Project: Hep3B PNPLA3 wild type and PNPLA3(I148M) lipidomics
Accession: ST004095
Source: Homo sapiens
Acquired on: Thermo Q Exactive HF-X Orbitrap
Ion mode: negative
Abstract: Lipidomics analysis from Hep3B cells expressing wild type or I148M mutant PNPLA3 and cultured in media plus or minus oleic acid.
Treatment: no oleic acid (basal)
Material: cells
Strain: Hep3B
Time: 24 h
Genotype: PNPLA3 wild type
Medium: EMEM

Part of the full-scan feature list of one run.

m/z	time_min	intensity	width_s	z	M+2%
742.5465	9.74	5.6e4	7	-	-
1716.0406	9.75	3.5e5	5	1	85
987.4759	9.75	2.1e5	5	1	-
743.5948	9.75	1.5e5	14	-	-
573.4158	9.75	1.4e5	6	-	-
397.3682	9.75	1.1e5	29	-	-
481.4621	9.75	6.8e4	17	-	-
232.9310	9.75	6.7e4	15	-	-
233.9300	9.75	6.6e4	9	-	-
293.1757	9.77	3.6e5	73	-	-
1595.0167	9.77	1.6e5	4	1	-
1039.6614	9.77	1.2e5	6	-	-
214.3850	9.77	1.1e5	4	-	-
872.4654	9.77	1.0e5	9	-	-
737.4565	9.77	1.0e5	6	-	-
859.5967	9.77	9.7e4	4	-	-
737.5766	9.77	7.5e4	25	-	-
804.4798	9.78	3.5e5	7	1	-
1742.0587	9.78	3.0e5	5	1	70
214.4103	9.78	2.5e5	18	-	-
1225.7432	9.78	1.9e5	9	1	-
302.8280	9.78	8.8e4	17	-	-
236.1049	9.78	8.2e4	37	-	-
214.4067	9.80	2.1e5	7	-	-
1621.0291	9.80	2.1e5	3	1	-
727.6479	9.80	1.6e5	14	-	-
732.4449	9.80	9.9e4	5	-	-
748.6178	9.80	6.9e4	15	-	-
299.9187	9.81	2.4e5	22	-	-
1081.4777	9.81	1.6e5	9	-	-
220.8892	9.81	9.8e4	8	-	-
1771.0843	9.81	8.5e4	6	-	-
900.5762	9.83	3.5e5	19	1	-
1613.0618	9.83	1.5e5	9	1	-
1572.0860	9.83	1.1e5	6	1	-
220.8832	9.83	9.2e4	10	-	-
743.6330	9.83	9.1e4	9	-	-
847.5325	9.83	8.1e4	12	-	-
794.5558	9.83	7.3e4	10	-	-
483.4414	9.83	7.2e4	21	-	-
1013.4912	9.84	2.6e5	9	1	-
883.0515	9.84	1.9e5	9	1	-
967.4947	9.84	1.5e5	6	-	-
1790.0549	9.84	1.0e5	6	1	-
411.3841	9.84	1.0e5	48	-	-
841.6278	9.84	8.9e4	9	-	-
212.9102	9.84	7.3e4	10	-	-
1768.0745	9.86	3.8e5	8	1	69
797.5340	9.86	3.0e5	23	-	-
892.2563	9.86	8.7e4	7	-	-
221.1345	9.86	7.3e4	7	-	-
216.8791	9.86	6.5e4	28	-	-
819.5185	9.87	3.4e5	10	-	-
891.2390	9.87	1.5e5	8	-	-
875.9286	9.87	1.4e5	8	-	-
829.5924	9.87	9.5e4	14	-	-
876.9176	9.87	8.4e4	7	-	-
1639.0811	9.87	7.3e4	9	1	89
896.5372	9.87	5.6e4	7	-	-
1019.5075	9.89	3.4e5	9	1	-
859.5840	9.89	1.7e5	22	1	46
315.2539	9.89	4.4e4	7	-	-
1087.4936	9.90	1.6e5	9	-	-
219.8781	9.90	8.4e4	9	-	-
297.1619	9.90	5.5e4	19	-	-
922.6101	9.92	3.0e5	10	1	-
220.8769	9.92	7.7e4	41	-	-
226.9654	9.92	3.9e4	10	-	-
740.5239	9.93	1.4e5	20	-	-
816.6077	9.93	8.1e4	25	-	-
901.5057	9.93	7.1e4	7	-	-
822.4522	9.93	6.7e4	5	-	-
783.5853	9.93	5.7e4	7	-	-
711.4802	9.93	5.5e4	7	-	-
868.5317	9.95	2.1e5	16	1	-
805.4805	9.95	1.6e5	5	-	-
754.4634	9.95	1.3e5	7	1	-
872.4676	9.95	1.2e5	6	-	-
850.4852	9.95	9.3e4	7	-	-
228.9053	9.95	6.4e4	12	-	-
936.5194	9.95	5.8e4	4	-	-
977.5354	9.95	5.2e4	4	-	-
596.4898	9.95	5.1e4	5	-	-
384.9348	9.95	4.2e4	5	-	-
718.4818	9.96	2.5e5	7	-	-
664.4766	9.96	1.1e5	8	1	-
866.4498	9.96	7.7e4	6	-	-
787.4743	9.96	6.3e4	5	-	-
280.9829	9.98	5.3e4	6	-	-
660.4610	9.98	4.5e4	5	-	-
763.5616	9.99	3.0e5	8	1	-
816.5037	9.99	7.4e4	19	-	-
329.0324	9.99	7.1e4	11	-	-
264.9341	9.99	5.5e4	12	-	-
239.1284	9.99	3.7e4	7	-	-
760.4928	10.01	1.9e5	8	1	-
300.0963	10.01	8.4e4	27	-	-
767.5282	10.01	7.9e4	10	-	-
751.5244	10.01	5.3e4	7	-	-
771.5752	10.01	5.0e4	7	-	-
676.4925	10.02	1.5e5	13	1	-
780.4804	10.02	1.4e5	9	1	-
848.4678	10.02	5.6e4	5	-	-
211.0970	10.02	5.3e4	9	-	-
884.4904	10.02	5.0e4	4	-	-
898.4831	10.02	4.8e4	8	-	-
766.5601	10.02	4.4e4	5	-	-
830.5950	10.04	4.7e4	10	-	-
684.5037	10.04	4.6e4	4	-	-
730.5472	10.05	2.1e5	9	1	-
830.4950	10.05	1.3e5	9	-	-
529.3896	10.05	1.0e5	6	-	-
684.5406	10.05	4.0e4	5	-	-
804.5027	10.07	9.9e4	5	-	-
1297.7628	10.07	6.8e4	9	-	-
1110.6900	10.07	6.5e4	9	-	-
824.9623	10.08	1.0e5	3	-	-
1517.0571	10.08	5.2e4	6	-	-
243.1600	10.08	3.8e4	6	-	-
841.5340	10.10	1.3e5	10	-	-
814.5168	10.10	1.2e5	7	1	-
206.1415	10.10	1.1e5	12	-	-
785.5367	10.10	8.4e4	10	-	-
1672.0807	10.10	7.8e4	7	1	-
1580.0878	10.10	6.9e4	12	-	-
1029.5111	10.10	6.1e4	7	-	-
960.5195	10.11	2.9e5	11	1	-
954.5025	10.11	1.8e5	12	1	-
759.5647	10.11	1.6e5	10	1	-
206.1356	10.11	1.1e5	11	-	-
1022.4902	10.11	1.0e5	11	1	-
1090.4769	10.11	8.3e4	7	-	-
1588.0560	10.11	7.7e4	5	1	-
1554.0694	10.11	7.3e4	11	1	-
927.5948	10.11	7.1e4	10	-	-
206.3871	10.11	6.3e4	8	-	-
297.2433	10.11	4.9e4	5	-	-
232.9311	10.11	4.4e4	11	-	-
1604.0884	10.13	3.0e5	9	1	66
817.6902	10.13	1.2e5	9	-	-
1109.6964	10.13	1.1e5	9	-	-
908.5059	10.13	7.8e4	14	-	-
551.4793	10.13	6.5e4	20	-	-
206.3919	10.13	5.5e4	5	-	-
824.4746	10.14	3.6e5	7	1	-
796.5164	10.14	3.1e5	12	-	-
845.5189	10.14	3.0e5	7	1	-
214.1344	10.14	1.8e5	54	-	-
1630.1041	10.14	1.5e5	9	1	42
1848.2141	10.14	1.2e5	6	1	90
938.5251	10.14	1.2e5	7	-	-
1028.5073	10.14	1.1e5	12	-	-
818.6775	10.16	7.4e4	10	-	-
210.8836	10.16	4.4e4	4	-	-
1022.6614	10.17	3.8e5	9	1	-
1136.6544	10.17	2.4e5	7	1	-
297.1527	10.17	8.1e4	43	-	-
918.5480	10.18	3.7e5	12	-	-
795.5184	10.18	2.8e5	10	-	-
660.4610	10.18	1.1e5	3	-	-
745.5494	10.18	7.4e4	12	-	-
725.4970	10.18	4.8e4	6	-	-
830.5171	10.20	1.4e5	6	-	-
280.9830	10.20	4.5e4	8	-	-
1516.0366	10.23	2.0e5	8	1	57
709.5228	10.23	7.5e4	12	-	-
919.5503	10.24	1.8e5	15	-	-
921.5506	10.24	9.8e4	6	-	-
986.5325	10.24	7.1e4	15	-	-
283.1914	10.24	4.8e4	7	-	-
715.5078	10.24	4.8e4	6	-	-
823.5487	10.26	3.0e5	12	-	-
1542.0572	10.26	1.7e5	17	1	72
866.4490	10.26	1.5e5	7	1	-
873.4689	10.26	1.2e5	6	-	-
934.4379	10.26	7.6e4	7	-	-
1473.9858	10.27	1.5e5	4	1	-
703.5100	10.27	8.3e4	15	-	-
315.2537	10.27	5.4e4	9	-	-
763.5992	10.29	1.8e5	22	-	-
708.5177	10.29	1.7e5	8	-	-
1500.0009	10.29	1.1e5	7	1	-
207.0882	10.29	7.7e4	27	-	-
1568.0697	10.31	7.9e4	9	-	-
730.6988	10.31	6.8e4	5	-	-
499.4354	10.31	6.5e4	10	-	-
644.4659	10.31	4.9e4	6	-	-
816.5091	10.32	7.2e4	8	-	-
761.4957	10.32	5.5e4	7	-	-
681.6143	10.32	5.4e4	5	-	-
766.5210	10.33	1.3e5	7	-	-
481.4623	10.33	9.6e4	26	-	-
762.9029	10.33	8.3e4	6	-	-
482.3354	10.33	6.8e4	26	-	-
1526.0174	10.35	1.7e5	6	1	57
715.6122	10.35	1.0e5	27	-	-
860.4897	10.35	8.4e4	8	-	-
1569.0743	10.35	8.2e4	12	-	-
329.0324	10.35	7.8e4	12	-	-
1480.0364	10.35	7.5e4	11	-	-
